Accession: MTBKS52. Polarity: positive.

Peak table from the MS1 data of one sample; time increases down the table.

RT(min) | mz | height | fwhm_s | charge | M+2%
15.26 | 548.516 | 4.1e1 | 23 | - | -
15.26 | 991.552 | 4.0e1 | 5 | - | -
15.26 | 629.176 | 2.3e1 | 12 | - | -
15.26 | 600.551 | 2.2e1 | 12 | - | -
15.26 | 436.361 | 2.2e1 | 6 | - | -
15.27 | 100.011 | 6.9e1 | 36 | - | -
15.27 | 145.957 | 5.0e1 | 8 | - | -
15.27 | 142.989 | 4.3e1 | 15 | - | -
15.27 | 101.507 | 3.5e1 | 32 | - | -
15.27 | 588.556 | 3.4e1 | 7 | - | -
15.27 | 624.641 | 3.1e1 | 6 | - | -
15.27 | 638.655 | 2.9e1 | 5 | - | -
15.28 | 471.327 | 7.4e1 | 6 | 1 | -
15.28 | 578.558 | 5.0e1 | 4 | - | -
15.29 | 393.206 | 6.4e1 | 4 | - | -
15.29 | 550.529 | 5.3e1 | 19 | - | -
15.29 | 496.489 | 4.0e1 | 8 | - | -
15.29 | 520.476 | 3.3e1 | 6 | - | -
15.29 | 551.529 | 3.2e1 | 12 | - | -
15.29 | 563.537 | 3.2e1 | 4 | - | -
15.29 | 559.381 | 2.5e1 | 13 | - | -
15.29 | 621.624 | 2.3e1 | 5 | - | -
15.30 | 243.884 | 8.3e1 | 17 | - | -
15.30 | 144.984 | 5.0e1 | 20 | - | -
15.30 | 568.584 | 4.0e1 | 6 | - | -
15.30 | 509.267 | 3.4e1 | 8 | - | -
15.30 | 559.122 | 2.9e1 | 5 | - | -
15.30 | 631.599 | 2.2e1 | 4 | - | -
15.30 | 974.565 | 2.2e1 | 5 | - | -
15.30 | 645.612 | 2.1e1 | 4 | - | -
15.31 | 463.297 | 8.0e1 | 3 | - | -
15.31 | 529.247 | 7.3e1 | 12 | - | -
15.31 | 594.584 | 5.6e1 | 6 | - | -
15.31 | 592.576 | 5.4e1 | 13 | 1 | -
15.31 | 595.600 | 4.7e1 | 5 | - | -
15.31 | 650.649 | 4.7e1 | 13 | - | -
15.31 | 589.430 | 3.4e1 | 4 | - | -
15.31 | 967.563 | 3.1e1 | 3 | 1 | -
15.31 | 138.977 | 3.0e1 | 7 | - | -
15.31 | 379.282 | 2.6e1 | 3 | - | -
15.31 | 652.675 | 2.6e1 | 3 | - | -
15.31 | 498.503 | 2.4e1 | 12 | - | -
15.31 | 182.966 | 5.2e1 | 19 | - | -
15.31 | 657.259 | 3.6e1 | 4 | - | -
15.31 | 357.295 | 2.7e1 | 4 | - | -
15.31 | 827.487 | 2.6e1 | 9 | - | -
15.31 | 558.514 | 2.5e1 | 4 | - | -
15.32 | 599.409 | 6.6e1 | 5 | - | -
15.32 | 562.538 | 5.5e1 | 3 | - | -
15.32 | 142.993 | 4.3e1 | 4 | - | -
15.32 | 582.585 | 4.1e1 | 8 | - | -
15.32 | 579.561 | 3.8e1 | 16 | - | -
15.32 | 495.288 | 2.7e1 | 4 | - | -
15.32 | 619.593 | 2.6e1 | 22 | - | -
15.32 | 618.425 | 2.2e1 | 4 | - | -
15.33 | 600.415 | 8.8e1 | 5 | 1 | -
15.33 | 828.531 | 6.8e1 | 5 | - | -
15.33 | 606.586 | 5.0e1 | 5 | - | -
15.33 | 510.500 | 4.6e1 | 21 | - | -
15.33 | 646.621 | 3.5e1 | 6 | - | -
15.33 | 447.244 | 2.2e1 | 7 | - | -
15.34 | 427.299 | 6.6e1 | 11 | - | -
15.34 | 648.646 | 4.4e1 | 6 | - | -
15.34 | 616.419 | 3.3e1 | 5 | - | -
15.34 | 284.907 | 3.2e1 | 7 | - | -
15.34 | 635.629 | 2.8e1 | 6 | - | -
15.34 | 658.622 | 2.5e1 | 5 | - | -
15.34 | 270.276 | 2.4e1 | 4 | - | -
15.34 | 633.618 | 2.3e1 | 7 | - | -
15.35 | 522.501 | 4.3e1 | 5 | - | -
15.35 | 666.662 | 2.9e1 | 4 | - | -
15.35 | 623.630 | 2.5e1 | 6 | - | -
15.35 | 617.578 | 2.3e1 | 9 | - | -
15.36 | 223.992 | 3.7e1 | 4 | - | -
15.36 | 560.517 | 3.7e1 | 4 | - | -
15.36 | 644.602 | 3.0e1 | 11 | - | -
15.36 | 614.560 | 2.2e1 | 8 | - | -
15.37 | 142.990 | 3.6e1 | 9 | - | -
15.37 | 138.979 | 3.2e1 | 8 | - | -
15.37 | 501.369 | 4.4e1 | 4 | - | -
15.37 | 786.483 | 2.5e1 | 4 | - | -
15.37 | 167.992 | 2.1e1 | 4 | - | -
15.37 | 656.607 | 2.1e1 | 8 | - | -
15.38 | 524.515 | 6.2e1 | 24 | - | -
15.38 | 634.624 | 5.0e1 | 13 | - | -
15.38 | 534.499 | 3.8e1 | 7 | - | -
15.38 | 453.782 | 2.9e1 | 17 | - | -
15.38 | 612.535 | 2.5e1 | 7 | - | -
15.38 | 302.975 | 2.1e1 | 4 | - | -
15.39 | 552.552 | 5.4e1 | 5 | - | -
15.39 | 624.647 | 4.1e1 | 3 | - | -
15.39 | 512.517 | 3.2e1 | 6 | - | -
15.39 | 555.563 | 2.6e1 | 2 | - | -
15.39 | 647.623 | 2.4e1 | 5 | - | -
15.40 | 616.578 | 4.1e1 | 10 | - | -
15.40 | 317.279 | 4.1e1 | 5 | - | -
15.40 | 537.519 | 3.0e1 | 10 | - | -
15.40 | 652.666 | 2.7e1 | 6 | - | -
15.40 | 553.547 | 2.7e1 | 7 | - | -
15.40 | 684.637 | 2.3e1 | 8 | - | -
15.41 | 510.500 | 4.7e1 | 7 | - | -
15.41 | 686.642 | 2.4e1 | 4 | - | -
15.41 | 523.500 | 2.3e1 | 5 | - | -
15.41 | 549.523 | 2.3e1 | 10 | - | -
15.42 | 540.542 | 5.1e1 | 5 | - | -
15.42 | 632.607 | 4.6e1 | 8 | 1 | -
15.42 | 651.654 | 2.9e1 | 4 | - | -
15.42 | 485.289 | 2.8e1 | 5 | - | -
15.42 | 637.641 | 2.6e1 | 8 | - | -
15.42 | 622.614 | 5.3e1 | 5 | - | -
15.42 | 586.529 | 3.7e1 | 19 | - | -
15.42 | 619.604 | 3.0e1 | 7 | - | -
15.42 | 543.209 | 2.5e1 | 5 | - | -
15.42 | 672.641 | 2.3e1 | 5 | - | -
15.43 | 588.553 | 4.6e1 | 14 | - | -
15.43 | 604.580 | 4.6e1 | 29 | - | -
15.43 | 115.962 | 3.8e1 | 4 | - | -
15.43 | 660.632 | 3.4e1 | 15 | - | -
15.43 | 678.674 | 3.3e1 | 6 | - | -
15.43 | 518.478 | 2.8e1 | 5 | - | -
15.44 | 592.575 | 5.9e1 | 3 | - | -
15.44 | 383.278 | 5.6e1 | 4 | - | -
15.44 | 505.250 | 5.3e1 | 11 | - | -
15.44 | 532.482 | 4.0e1 | 4 | - | -
15.44 | 645.610 | 2.8e1 | 6 | - | -
15.44 | 583.598 | 2.4e1 | 3 | - | -
15.45 | 494.465 | 3.6e1 | 15 | - | -
15.45 | 775.441 | 3.6e1 | 4 | - | -
15.45 | 672.636 | 3.1e1 | 4 | - | -
15.45 | 658.621 | 3.0e1 | 5 | - | -
15.46 | 554.559 | 5.3e1 | 9 | - | -
15.46 | 496.477 | 3.9e1 | 3 | - | -
15.46 | 551.530 | 2.9e1 | 2 | - | -
15.46 | 471.325 | 2.7e1 | 5 | - | -
15.46 | 589.555 | 2.3e1 | 11 | - | -
15.46 | 535.497 | 2.1e1 | 3 | - | -
15.47 | 664.673 | 4.2e1 | 23 | - | -
15.47 | 508.486 | 3.9e1 | 15 | 1 | -
15.47 | 539.531 | 3.8e1 | 4 | - | -
15.47 | 630.587 | 3.8e1 | 6 | - | -
15.47 | 565.545 | 3.3e1 | 9 | - | -
15.47 | 600.406 | 3.2e1 | 9 | - | -
15.47 | 635.622 | 3.1e1 | 8 | - | -
15.47 | 745.426 | 3.0e1 | 3 | - | -
15.47 | 546.496 | 2.8e1 | 4 | - | -
15.47 | 625.641 | 2.5e1 | 7 | - | -
15.47 | 511.507 | 2.2e1 | 5 | - | -
15.48 | 618.595 | 4.7e1 | 10 | - | -
15.48 | 520.485 | 3.8e1 | 3 | - | -
15.48 | 581.579 | 3.4e1 | 6 | - | -
15.48 | 600.548 | 3.2e1 | 4 | - | -
15.48 | 649.644 | 2.6e1 | 4 | - | -
15.48 | 608.606 | 6.8e1 | 12 | 1 | -
15.48 | 538.529 | 6.2e1 | 11 | - | -
15.48 | 545.371 | 2.4e1 | 6 | - | -
15.48 | 558.504 | 2.4e1 | 6 | - | -
15.49 | 622.622 | 5.0e1 | 19 | - | -
15.49 | 567.569 | 3.8e1 | 21 | - | -
15.49 | 577.552 | 3.6e1 | 8 | - | -
15.49 | 337.275 | 2.9e1 | 6 | - | -
15.49 | 724.464 | 2.7e1 | 3 | - | -
15.49 | 611.636 | 2.2e1 | 9 | - | -
15.49 | 515.363 | 2.2e1 | 7 | - | -
15.50 | 334.312 | 7.4e1 | 6 | - | -
15.50 | 606.601 | 5.7e1 | 4 | - | -
15.50 | 531.270 | 5.6e1 | 18 | - | -
15.50 | 526.527 | 5.0e1 | 10 | - | -
15.50 | 548.521 | 4.6e1 | 4 | - | -
15.50 | 496.483 | 3.5e1 | 5 | - | -
15.50 | 506.467 | 2.8e1 | 8 | - | -
15.50 | 542.553 | 2.2e1 | 6 | - | -
15.51 | 621.610 | 3.8e1 | 6 | - | -
15.51 | 579.571 | 3.2e1 | 7 | - | -
15.51 | 479.293 | 2.8e1 | 2 | - | -
15.51 | 688.674 | 2.8e1 | 6 | - | -
15.51 | 549.511 | 2.7e1 | 9 | - | -
15.52 | 423.310 | 6.0e1 | 3 | - | -
15.52 | 562.531 | 5.8e1 | 17 | - | -
15.52 | 144.985 | 5.8e1 | 7 | - | -
15.52 | 243.883 | 5.3e1 | 4 | - | -
15.52 | 602.564 | 4.4e1 | 15 | - | -
15.52 | 646.624 | 4.1e1 | 8 | - | -
15.52 | 537.515 | 3.1e1 | 2 | - | -
15.52 | 521.487 | 2.8e1 | 7 | - | -
15.52 | 700.679 | 2.6e1 | 4 | - | -
15.52 | 569.575 | 2.4e1 | 4 | - | -
15.52 | 335.308 | 2.3e1 | 4 | - | -
15.52 | 484.478 | 2.1e1 | 11 | - | -
15.53 | 554.568 | 4.9e1 | 2 | - | -
15.53 | 560.520 | 4.3e1 | 14 | - | -
15.53 | 597.611 | 2.8e1 | 11 | - | -
15.53 | 525.519 | 2.3e1 | 5 | - | -
15.53 | 604.573 | 6.4e1 | 11 | - | -
15.53 | 590.566 | 5.7e1 | 6 | - | -
15.53 | 614.555 | 3.5e1 | 5 | - | -
15.53 | 658.617 | 3.5e1 | 4 | - | -
15.53 | 512.521 | 3.4e1 | 7 | - | -
15.53 | 600.546 | 2.9e1 | 5 | - | -
15.53 | 657.612 | 2.1e1 | 13 | - | -
15.53 | 535.499 | 2.1e1 | 5 | - | -
